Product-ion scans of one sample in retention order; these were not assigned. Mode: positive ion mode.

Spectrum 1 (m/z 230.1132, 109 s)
116.068	100
211.108	28
192.185	18
110.071	18
206.122	18
145.003	14
214.914	14
228.190	10
211.184	7

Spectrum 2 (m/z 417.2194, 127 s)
143.116	100
408.221	92
244.125	49
408.710	48
417.221	46
203.061	36
376.165	33
399.712	33
331.152	29
333.174	29
171.112	28
226.113	28
136.066	27
323.665	27
330.008	27
394.957	27
415.160	27
337.073	24

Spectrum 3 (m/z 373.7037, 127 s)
143.116	100
129.101	35
365.198	24
331.161	22
244.129	16
364.699	16
313.149	15
144.119	15
136.060	14
345.194	12
210.096	11
357.210	11
310.334	11
171.109	10
130.106	10
318.214	10
226.115	10
332.851	10

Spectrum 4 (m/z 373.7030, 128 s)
143.116	100
129.101	77
171.109	66
130.105	42
226.117	39
331.157	37
364.696	37
244.131	28
241.073	27
313.142	27
365.199	26
217.101	25
373.706	24
145.123	22
341.940	20
191.081	20
80.981	19
313.971	19

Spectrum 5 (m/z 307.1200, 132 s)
263.093	100
305.155	90
307.120	59
222.067	33
266.096	26
223.069	23
179.051	18
210.070	18
251.971	17
264.764	17
146.057	16
261.079	16
119.018	16
219.013	16
204.059	16
247.089	15
300.022	15
234.062	15

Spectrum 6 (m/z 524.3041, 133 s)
314.169	100
217.112	31
315.171	25
524.304	13
324.093	10
477.953	10
432.977	10
464.123	10
315.209	9
271.113	9
411.083	8
312.053	8
217.086	8
232.083	8
308.194	8
317.172	8
375.857	8
433.474	8

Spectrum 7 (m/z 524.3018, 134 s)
314.168	100
315.173	22
524.308	22
217.113	11
316.169	7
183.158	6
211.140	6
308.192	5
120.068	5
314.115	5
429.167	5
413.021	5
290.139	5
104.011	5
462.718	5
180.058	4
296.162	4
204.040	4

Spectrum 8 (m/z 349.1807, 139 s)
349.181	100
192.046	21
271.142	19
212.838	13
301.957	12
220.868	12
106.061	11
159.107	11
136.059	11
248.028	11
224.066	10
268.056	10
145.054	10
236.081	10
120.081	10
119.029	9
114.001	9
129.095	9

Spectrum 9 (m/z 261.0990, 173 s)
182.103	100
201.077	40
219.090	21
175.062	19
129.020	18
154.073	17
111.010	13
113.023	13
193.073	11
88.866	9
119.052	9
141.064	9
165.037	9
183.019	9
236.002	9
118.015	9
235.060	9
238.115	9

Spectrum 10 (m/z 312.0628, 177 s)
312.064	100
230.006	36
220.027	35
293.087	20
146.059	18
202.015	18
157.992	15
290.982	14
159.066	14
131.037	14
256.008	13
300.684	13
298.133	13
223.085	13
265.088	13
166.019	12
201.085	12
255.017	12

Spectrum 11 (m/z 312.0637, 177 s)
312.061	100
172.042	21
146.057	19
184.001	19
260.032	19
286.770	17
298.037	15
190.046	15
221.078	15
283.151	15
256.786	15
202.011	14
293.089	14
97.025	14
286.827	13
216.899	13
144.042	13
310.215	12

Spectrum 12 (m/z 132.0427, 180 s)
132.043	100
105.031	18
104.053	15
111.995	12
130.062	8
114.101	8
103.946	6
117.056	5
88.911	5
124.074	5
86.033	4

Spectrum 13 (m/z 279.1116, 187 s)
251.116	100
279.112	46
277.099	23
218.078	19
154.077	18
198.888	17
235.092	17
251.170	17
216.088	16
200.197	15
103.048	15
178.073	15
208.101	14
190.057	14
255.885	14
140.048	14
143.994	13
221.093	13

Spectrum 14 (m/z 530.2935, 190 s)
229.152	100
155.079	20
245.123	20
285.146	18
376.215	16
530.298	16
302.152	15
512.275	13
240.080	13
400.116	13
247.971	12
230.155	11
160.875	11
183.151	11
275.981	11
405.729	11
449.019	11
513.173	11

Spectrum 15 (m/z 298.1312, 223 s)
298.132	100
256.097	19
255.088	15
154.064	6
228.078	6
269.104	6
230.093	6
257.105	6
179.058	5
296.116	5
271.117	5
229.084	4
295.111	4
282.107	3
283.104	2
270.112	2
125.044	2
231.100	2

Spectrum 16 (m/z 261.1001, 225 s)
261.100	100
217.087	61
231.086	37
243.096	30
235.094	27
216.075	24
234.088	22
203.081	17
175.068	16
115.050	16
246.127	16
166.076	15
207.094	15
234.047	14
120.042	14
241.067	14
244.096	14
259.085	14

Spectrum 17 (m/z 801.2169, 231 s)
801.221	100
788.731	13
796.155	13
741.799	13
671.636	13
600.588	13
696.600	12
669.218	12
742.189	11
780.375	11
488.683	10
778.587	10
286.147	10
610.199	10
367.143	10
739.347	10
638.213	10
727.138	10

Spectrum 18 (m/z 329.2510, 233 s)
329.253	100
312.223	29
158.088	22
270.207	20
114.105	15
212.092	15
313.231	15
175.110	15
209.030	14
277.888	14
197.091	14
196.079	13
293.314	13
262.868	12
249.216	12
274.921	12
148.025	12
187.026	11

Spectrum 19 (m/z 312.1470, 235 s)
312.147	100
196.095	19
195.091	15
197.099	14
130.063	13
200.054	8
265.078	8
242.889	8
232.904	8
122.872	7
196.168	7
196.974	7
200.079	7
182.072	7
217.124	7
133.064	7
152.061	7
252.091	7

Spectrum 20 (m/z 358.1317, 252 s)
358.134	100
330.114	48
356.113	43
331.117	19
355.106	16
243.088	16
332.122	15
340.097	15
271.090	14
342.117	14
276.831	13
283.352	13
330.905	13
269.857	12
192.878	12
336.817	12
258.130	12
271.064	12

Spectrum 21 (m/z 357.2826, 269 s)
357.283	100
340.260	23
298.230	15
297.248	10
248.049	7
344.759	6
314.200	6
254.233	6
115.087	6
335.873	6
233.096	6
132.036	6
200.200	6
220.159	6
176.119	5
268.884	5
346.149	5
157.962	5

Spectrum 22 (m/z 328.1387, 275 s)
298.131	100
310.129	56
328.139	50
287.125	35
296.129	33
238.111	32
289.124	25
239.114	22
280.118	22
257.116	21
222.108	21
202.097	20
208.095	20
215.105	19
268.118	17
220.097	16
209.106	14
285.273	13

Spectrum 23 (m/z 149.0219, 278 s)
149.022	100
130.010	21
121.025	17
110.010	16
133.955	14
139.013	13
105.953	13
112.000	12
123.955	12
121.003	10
134.032	10

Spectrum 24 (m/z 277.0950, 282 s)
249.099	100
221.108	27
222.104	18
231.088	16
250.104	16
244.961	15
143.994	14
247.085	12
220.103	12
144.908	11
236.907	11
194.861	11
128.051	11
133.090	11
249.133	10
181.087	10
109.100	10
260.086	10

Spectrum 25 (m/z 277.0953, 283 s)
249.102	100
221.103	29
250.105	27
204.078	25
219.091	19
277.097	14
251.117	13
222.107	12
194.126	11
203.940	10
128.049	10
129.049	10
179.063	10
217.048	9
196.857	9
235.068	9
206.086	9
216.910	9

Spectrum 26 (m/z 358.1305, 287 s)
358.131	100
356.114	15
355.110	5
330.108	4
329.111	4
352.089	3
319.339	2
355.289	2
328.139	2
305.100	2
331.119	2
127.052	2
257.099	2
356.313	2
356.250	2
301.084	2
130.948	2
224.087	2

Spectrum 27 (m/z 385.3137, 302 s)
385.315	100
368.288	26
326.266	25
168.850	6
113.069	6
364.902	6
383.292	6
133.963	6
196.176	5
357.129	5
313.206	5
295.874	5
113.090	5
381.830	5
157.103	5
257.159	5
334.300	5
212.835	5

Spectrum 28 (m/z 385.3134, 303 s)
385.313	100
368.280	22
116.068	21
326.278	18
311.856	14
221.060	13
175.115	11
249.951	11
383.251	11
297.883	11
317.196	11
367.303	11
254.859	10
312.875	10
287.131	10
295.146	10
341.980	10
282.268	10

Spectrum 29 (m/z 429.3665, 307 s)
429.365	100
370.289	70
352.284	23
367.418	16
413.194	15
326.290	13
371.305	13
220.100	12
169.018	11
245.993	11
264.933	11
331.303	11
427.346	11
232.073	10
392.805	10
261.104	10
423.871	10
237.222	10

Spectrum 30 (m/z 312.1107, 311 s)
167.057	100
140.047	98
312.109	86
195.054	75
185.069	42
213.064	38
168.059	23
166.050	19
186.071	18
114.033	15
196.055	13
159.051	11
185.032	11
200.062	9
269.131	9
282.104	9
141.053	9
233.047	9

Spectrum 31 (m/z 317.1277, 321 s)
299.118	100
308.123	78
299.252	57
280.972	56
317.127	55
225.223	45
300.252	43
210.966	42
161.100	40
136.928	35
315.173	34
154.943	33
287.040	33
306.718	33
192.954	26
118.918	25
291.196	23
301.004	23

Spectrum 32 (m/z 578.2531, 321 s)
283.016	100
299.255	88
284.023	28
300.251	27
357.049	27
453.320	23
184.940	23
523.188	22
452.981	21
493.690	21
528.890	21
416.894	20
243.230	20
266.911	20
280.969	20
562.326	20
394.210	19
342.212	19

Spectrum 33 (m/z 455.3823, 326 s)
455.379	100
396.306	43
397.306	16
298.266	14
189.947	13
424.055	12
306.018	11
196.946	11
346.930	10
245.232	10
437.383	10
373.212	10
398.125	10
127.013	10
341.179	10
378.295	10
217.151	9
239.235	9

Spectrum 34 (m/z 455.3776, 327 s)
455.381	100
396.291	15
381.336	13
368.009	12
252.925	11
316.361	11
397.320	11
420.243	11
433.035	11
424.662	11
396.392	11
448.252	11
427.046	10
319.176	10
383.218	10
184.867	10
424.912	10
146.021	9

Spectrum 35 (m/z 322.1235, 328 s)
265.094	100
293.124	89
322.121	56
266.096	23
111.114	19
320.219	16
294.135	16
136.928	14
316.996	13
200.887	11
237.103	11
308.130	11
300.118	11
238.965	10
109.097	10
162.950	10
200.932	9
300.253	9

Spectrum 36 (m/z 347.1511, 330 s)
347.152	100
323.120	38
235.042	36
281.175	16
305.104	15
163.019	14
150.968	13
266.121	13
253.001	12
341.127	11
112.990	11
136.920	10
311.113	10
342.141	9
289.021	9
299.186	9
225.008	9
236.047	9

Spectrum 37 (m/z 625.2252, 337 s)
597.230	100
417.169	28
298.978	27
435.178	27
136.928	24
280.969	23
491.205	23
615.251	23
599.226	20
477.188	18
489.919	16
505.046	15
598.227	15
238.975	15
500.679	15
320.830	14
545.275	14
570.363	14

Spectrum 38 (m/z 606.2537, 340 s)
283.017	100
327.247	44
541.001	22
473.658	13
494.141	12
553.709	12
401.208	11
560.912	11
604.063	11
504.241	11
554.004	11
267.008	11
347.145	11
299.253	10
559.001	10
592.969	10
95.088	10
465.156	10

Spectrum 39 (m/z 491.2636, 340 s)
299.256	100
317.265	95
318.264	28
347.152	27
225.221	24
457.292	18
281.193	17
287.893	17
348.155	17
443.540	17
491.263	16
378.855	16
307.031	15
266.128	15
417.158	15
264.169	14
347.097	13
95.085	13

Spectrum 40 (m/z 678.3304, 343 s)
515.280	100
678.327	60
333.003	35
415.295	34
587.567	32
605.937	32
641.065	30
311.129	29
320.962	29
406.013	29
589.796	29
501.788	28
631.168	28
424.789	28
361.044	27
623.258	27
395.099	26
353.096	26

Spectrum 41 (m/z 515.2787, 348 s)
515.280	100
424.764	21
339.246	13
424.257	10
281.173	8
312.148	7
337.233	7
336.746	6
105.071	6
427.178	6
425.256	6
427.766	6
495.043	6
391.155	6
208.102	5
367.090	5
317.200	5
284.139	5

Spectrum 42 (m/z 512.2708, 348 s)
424.257	100
509.227	91
512.273	76
424.746	49
336.244	48
425.254	33
452.545	30
252.916	27
475.313	27
264.024	27
275.132	25
163.024	25
479.868	25
463.518	24
360.168	23
480.399	23
208.209	22
299.181	22

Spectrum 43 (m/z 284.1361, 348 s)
266.126	100
275.127	88
201.007	52
150.969	45
219.013	31
131.002	28
220.868	17
271.010	16
272.877	16
247.232	16
214.078	15
225.000	15
98.969	14
163.020	14
204.890	14
225.127	14
87.007	13
154.018	13

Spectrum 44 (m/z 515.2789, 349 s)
515.279	100
424.255	21
427.248	11
299.185	9
414.315	9
112.024	9
285.135	8
425.238	8
270.180	8
392.825	8
194.110	8
289.214	8
335.279	8
356.764	8
136.064	8
471.051	8
336.235	7
443.247	7

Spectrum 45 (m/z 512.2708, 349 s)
424.257	100
424.755	78
512.264	36
281.178	27
509.234	27
449.774	25
271.011	25
510.250	24
154.173	21
405.901	21
425.228	20
207.205	20
265.114	20
252.998	19
347.163	19
136.057	19
173.005	19
266.031	19

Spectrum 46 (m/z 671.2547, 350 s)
347.125	100
348.121	30
301.184	12
559.612	11
352.143	10
614.466	10
136.928	10
239.178	9
461.256	9
349.139	9
401.242	9
568.721	9
600.388	8
193.118	8
456.650	8
604.068	8
273.058	8
204.995	8

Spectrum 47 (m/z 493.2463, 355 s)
493.248	100
299.255	21
317.262	15
490.751	13
136.068	12
195.931	11
490.340	11
425.338	10
442.803	10
484.773	10
115.033	10
137.133	10
194.997	10
157.031	10
194.106	10
223.855	10
440.100	10
449.044	10

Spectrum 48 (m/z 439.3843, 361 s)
439.388	100
380.314	39
381.315	9
265.250	8
266.260	6
336.323	6
362.299	5
382.323	4
362.043	3
437.371	3
107.090	3
241.824	3
221.933	3
232.929	3
335.104	3
430.766	3
266.924	3
315.792	3

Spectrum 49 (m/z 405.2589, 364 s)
405.260	100
348.042	13
383.152	12
309.164	11
121.961	10
323.107	10
369.196	10
112.992	10
233.023	10
324.327	10
302.811	10
289.048	9
217.109	9
321.126	9
342.057	9
170.999	9
378.874	9
127.110	8

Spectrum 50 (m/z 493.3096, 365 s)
493.310	100
284.863	20
350.030	17
299.248	15
192.895	15
441.147	12
216.070	12
362.876	12
411.143	12
300.263	11
406.984	11
418.198	11
154.945	10
140.913	10
297.865	10
342.230	10
428.494	10
132.929	10

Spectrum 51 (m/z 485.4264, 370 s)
485.428	100
426.355	43
233.922	14
414.922	13
419.167	13
365.139	12
212.942	12
218.904	12
354.147	12
366.134	12
407.276	12
312.910	12
372.778	12
192.892	11
379.145	11
406.157	10
483.285	10
116.064	10

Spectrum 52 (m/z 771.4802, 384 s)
771.478	100
523.283	14
487.048	13
200.101	12
211.080	12
332.179	12
743.181	12
742.964	11
375.024	11
696.694	11
141.050	11
256.981	11
419.216	11
467.957	11
270.043	10
271.145	10
350.834	10
637.173	10

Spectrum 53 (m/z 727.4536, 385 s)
727.456	100
536.137	17
287.141	16
158.105	13
620.471	12
171.063	10
155.071	9
641.760	9
375.198	9
640.395	9
581.398	9
635.352	9
685.349	8
112.041	8
461.132	8
376.204	8
623.457	8
637.726	7

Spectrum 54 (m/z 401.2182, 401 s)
299.186	100
281.179	69
317.195	31
401.213	25
177.009	16
356.738	14
287.862	11
355.219	10
246.892	9
110.974	9
178.017	9
292.079	9
128.980	8
301.163	8
336.212	8
297.244	8
312.010	8
327.710	8

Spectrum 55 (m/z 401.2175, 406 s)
281.175	100
299.186	72
401.218	65
317.196	61
355.213	26
300.191	21
373.225	16
282.180	14
399.305	11
318.200	9
335.204	8
399.218	7
183.065	6
319.195	6
356.212	6
383.200	5
283.182	5
301.190	5

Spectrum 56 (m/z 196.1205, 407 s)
130.999	100
149.010	25
196.118	19
178.108	14
112.990	14
187.115	13
98.971	12
151.144	12
109.098	12
123.116	11
95.082	9
100.988	9
125.134	8
99.077	8
137.136	7
132.009	6
167.016	6
128.863	6

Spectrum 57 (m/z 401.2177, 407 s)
299.187	100
281.177	94
317.197	49
300.194	28
282.181	26
401.215	16
355.216	14
130.996	13
399.302	13
383.211	10
356.213	10
199.056	10
299.006	10
318.700	10
317.391	10
228.172	10
125.062	9
307.139	9

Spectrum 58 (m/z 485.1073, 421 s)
485.110	100
360.829	6
436.265	6
412.370	6
298.126	6
363.300	6
482.407	6
483.386	6
459.280	5
459.191	5
361.816	5
365.297	5
139.087	5
461.034	5
483.338	5
184.948	5
421.842	5
374.319	5

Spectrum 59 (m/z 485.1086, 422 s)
485.111	100
454.918	5
376.848	5
427.280	5
446.788	5
254.896	5
353.253	5
291.871	5
207.037	5
390.249	5
209.033	4
278.030	4
230.920	4
439.129	4
238.032	4
283.177	4
293.239	4
431.422	4

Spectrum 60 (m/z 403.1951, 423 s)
403.194	100
401.215	60
281.173	55
400.309	55
401.303	32
282.185	30
299.183	25
313.203	25
399.318	24
355.216	24
347.148	20
111.121	19
394.269	18
281.026	18
190.139	17
327.138	17
312.970	17
337.325	16

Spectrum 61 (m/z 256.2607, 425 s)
256.263	100
98.970	16
254.135	15
121.101	13
102.089	11
248.153	10
150.015	10
254.186	10
116.985	9
178.011	8

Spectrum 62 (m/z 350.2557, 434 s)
350.255	100
284.210	63
335.289	44
266.200	42
265.197	38
313.201	38
267.200	30
233.144	27
347.225	27
195.141	26
231.144	26
321.224	26
194.128	25
239.025	25
245.126	25
240.141	25
295.190	25
319.235	24

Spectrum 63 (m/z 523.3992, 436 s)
281.178	100
299.186	66
317.195	56
300.191	27
282.178	13
318.206	13
335.206	11
523.394	11
465.096	9
301.218	8
265.185	8
301.194	7
243.235	7
275.093	7
233.159	7
241.193	7
356.262	7
313.111	7

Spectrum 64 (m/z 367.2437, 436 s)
281.179	100
299.185	76
317.195	51
367.240	22
335.207	19
299.254	18
300.193	18
168.068	14
301.193	14
320.262	13
283.207	13
363.251	12
239.147	12
281.029	11
318.207	11
345.221	11
230.078	10
163.027	10

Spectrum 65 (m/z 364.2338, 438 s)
299.187	100
281.174	92
299.252	72
364.235	68
360.255	35
300.196	34
300.260	33
337.199	29
343.759	29
252.122	25
232.198	24
251.053	22
261.128	22
317.204	22
362.186	22
243.228	22
356.219	20
229.020	19

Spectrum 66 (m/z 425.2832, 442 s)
425.283	100
301.135	8
309.214	6
327.224	5
228.208	4
161.034	4
286.820	3
295.183	3
185.145	3
302.148	3
401.242	3
345.228	3
373.231	3
266.927	3
423.264	3
323.247	3
333.126	3
331.201	3

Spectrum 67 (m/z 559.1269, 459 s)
559.128	100
287.117	8
552.675	7
284.052	7
207.025	6
283.264	6
387.243	6
202.155	6
554.898	6
355.060	6
400.824	6
309.196	6
333.155	6
357.064	6
138.909	5
356.054	5
244.127	5
257.245	5

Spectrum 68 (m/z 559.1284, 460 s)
559.127	100
357.065	6
267.997	4
356.059	4
481.852	3
522.169	3
287.016	3
192.997	3
282.054	3
310.196	3
208.034	3
285.012	3
479.894	3
556.500	3
147.041	3
226.032	3
223.052	3
298.082	3

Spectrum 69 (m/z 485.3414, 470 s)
485.340	100
418.206	15
483.348	14
353.862	13
97.991	13
114.060	13
439.328	13
457.313	13
365.084	12
429.289	12
449.242	12
467.277	12
291.810	12
359.297	12
336.277	11
390.184	10
261.100	10
453.273	10

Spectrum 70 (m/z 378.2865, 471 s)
378.286	100
323.222	37
376.300	27
245.154	26
329.253	21
349.264	20
221.164	19
359.241	18
243.066	17
310.242	17
332.252	17
338.246	17
311.241	17
341.223	16
341.301	16
296.227	16
320.339	16
330.275	15

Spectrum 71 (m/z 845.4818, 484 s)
845.478	100
684.423	48
683.433	29
378.889	13
317.894	11
631.339	10
791.459	10
749.326	10
257.756	9
323.093	9
334.969	9
387.302	9
497.256	9
695.314	9
518.313	8
575.266	8
735.517	8
282.054	8

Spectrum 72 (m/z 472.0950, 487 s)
469.311	100
454.909	51
383.390	50
469.265	37
470.248	37
268.023	36
423.760	36
212.101	35
98.974	34
283.204	34
172.116	31
266.005	31
365.187	31
457.283	31
399.213	30
358.302	29
300.932	28
258.107	27

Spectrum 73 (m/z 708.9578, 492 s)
708.960	100
706.490	16
634.149	12
697.976	12
705.985	11
339.069	11
705.367	11
705.487	10
705.997	10
393.783	9
707.439	9
705.431	9
565.457	9
573.478	8
268.867	8
707.180	8
525.706	8
692.652	8

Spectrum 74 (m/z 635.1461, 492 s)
633.147	100
635.147	30
493.244	12
278.816	9
629.240	9
274.809	8
299.085	8
205.041	8
618.490	8
363.012	8
178.968	8
343.069	7
557.802	7
321.062	7
604.327	7
633.461	7
353.099	6
470.270	6

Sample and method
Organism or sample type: Cutibacterium acnes
Acquired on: maXis
Sample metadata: medium: LB
Dataset: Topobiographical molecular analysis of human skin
